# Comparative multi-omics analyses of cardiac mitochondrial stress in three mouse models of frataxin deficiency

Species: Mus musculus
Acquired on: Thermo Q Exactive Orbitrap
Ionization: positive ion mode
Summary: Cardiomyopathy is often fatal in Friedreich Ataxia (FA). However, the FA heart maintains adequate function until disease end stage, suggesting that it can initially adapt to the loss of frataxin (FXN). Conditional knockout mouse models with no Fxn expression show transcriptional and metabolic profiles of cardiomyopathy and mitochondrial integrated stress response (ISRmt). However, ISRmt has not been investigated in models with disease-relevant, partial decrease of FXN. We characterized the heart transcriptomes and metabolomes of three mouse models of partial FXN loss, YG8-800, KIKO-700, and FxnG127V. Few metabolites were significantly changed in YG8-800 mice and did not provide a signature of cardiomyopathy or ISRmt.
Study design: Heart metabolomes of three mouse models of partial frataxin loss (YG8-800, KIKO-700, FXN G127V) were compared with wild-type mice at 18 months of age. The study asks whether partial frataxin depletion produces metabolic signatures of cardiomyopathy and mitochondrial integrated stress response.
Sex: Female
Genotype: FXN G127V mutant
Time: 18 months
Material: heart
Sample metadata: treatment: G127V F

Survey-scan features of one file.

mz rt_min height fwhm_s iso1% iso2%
257.074 8.15 6.0e4 19 - -
307.025 8.15 5.9e4 19 - -
217.119 8.15 4.7e4 15 - -
143.118 8.15 4.5e4 81 - -
166.108 8.17 2.2e5 15 - -
292.992 8.17 1.1e5 23 - -
190.108 8.17 7.6e4 96 - -
311.040 8.17 7.0e4 21 - -
369.029 8.17 6.4e4 21 - -
353.001 8.17 5.9e4 29 - -
238.987 8.17 5.1e4 33 - -
323.003 8.17 4.2e4 19 - -
165.102 8.17 3.0e4 30 - -
371.008 8.17 2.9e4 19 - -
210.113 8.17 2.5e4 28 - -
182.118 8.19 1.9e5 43 - -
187.108 8.19 1.6e5 15 - -
135.003 8.19 1.4e5 21 - -
155.082 8.19 8.2e4 74 - -
140.070 8.19 2.8e4 6 - -
183.092 8.21 5.2e4 35 - -
197.961 8.21 2.7e4 33 - -
192.123 8.23 3.4e5 14 - -
216.123 8.23 1.4e5 14 - -
130.050 8.23 1.3e5 81 - -
103.087 8.23 7.1e4 88 - -
257.097 8.23 4.6e4 17 - -
189.123 8.23 3.2e4 12 - -
94.065 8.25 2.9e5 22 - -
159.158 8.25 5.9e4 98 - -
118.082 8.25 5.7e4 12 - -
177.132 8.25 4.5e4 25 - -
147.077 8.25 3.2e4 66 - -
271.064 8.25 3.0e4 11 - -
114.063 8.25 3.0e4 7 - -
126.128 8.25 2.6e4 9 - -
215.139 8.27 1.1e5 16 - -
249.082 8.27 8.9e4 15 - -
246.095 8.27 6.4e4 11 - -
219.134 8.27 4.6e4 15 - -
172.116 8.27 3.5e4 68 - -
147.169 8.27 3.4e4 60 - -
228.028 8.27 3.2e4 10 - -
155.045 8.27 2.8e4 17 - -
287.042 8.27 2.6e4 11 - -
265.059 8.29 1.2e5 14 - -
206.046 8.29 8.1e4 14 - -
201.124 8.29 4.5e4 67 - -
153.139 8.29 3.3e4 86 - -
241.103 8.31 2.0e5 16 - -
189.074 8.31 2.0e5 10 - -
263.085 8.31 1.4e5 15 - -
279.063 8.31 1.3e5 14 - -
144.982 8.31 7.5e4 88 - -
304.062 8.31 5.9e4 12 - -
116.066 8.31 5.4e4 5 - -
320.040 8.31 5.3e4 14 - -
298.150 8.31 5.2e4 14 - -
222.044 8.31 2.8e4 22 - -
416.374 8.31 2.7e4 16 - -
186.060 8.31 2.6e4 6 - -
171.090 8.31 2.6e4 9 - -
215.223 8.33 1.6e5 85 - -
158.165 8.33 1.3e5 67 - -
257.081 8.33 1.3e5 14 - -
116.066 8.33 8.9e4 9 - -
212.128 8.33 7.6e4 34 - -
227.223 8.33 6.5e4 71 - -
160.145 8.33 4.5e4 15 - -
153.102 8.33 4.4e4 71 - -
129.139 8.33 3.7e4 68 - -
268.061 8.33 3.7e4 9 - -
214.057 8.33 3.6e4 27 - -
147.113 8.33 3.6e4 52 - -
339.071 8.33 3.3e4 10 - -
245.150 8.33 2.9e4 15 - -
301.106 8.35 9.9e4 11 - -
277.090 8.35 7.7e4 11 - -
213.124 8.35 6.1e4 54 - -
119.016 8.35 4.4e4 10 - -
119.084 8.35 4.2e4 14 - -
141.102 8.35 3.9e4 44 - -
165.066 8.35 2.8e4 25 - -
136.048 8.35 2.7e4 12 - -
163.076 8.35 2.6e4 14 - -
192.074 8.37 1.3e5 11 - -
312.123 8.37 6.6e4 9 - -
162.050 8.37 5.3e4 11 - -
380.048 8.37 4.6e4 15 - -
334.105 8.37 3.5e4 7 - -
112.087 8.37 3.4e4 61 - -
322.055 8.39 1.3e5 11 - -
157.097 8.39 1.3e5 16 - -
203.223 8.39 1.0e5 78 - -
186.088 8.39 6.4e4 10 - -
274.060 8.39 3.7e4 10 - -
423.094 8.39 3.4e4 12 - -
250.051 8.39 3.2e4 10 - -
222.066 8.39 2.8e4 7 - -
205.119 8.42 2.5e5 11 - -
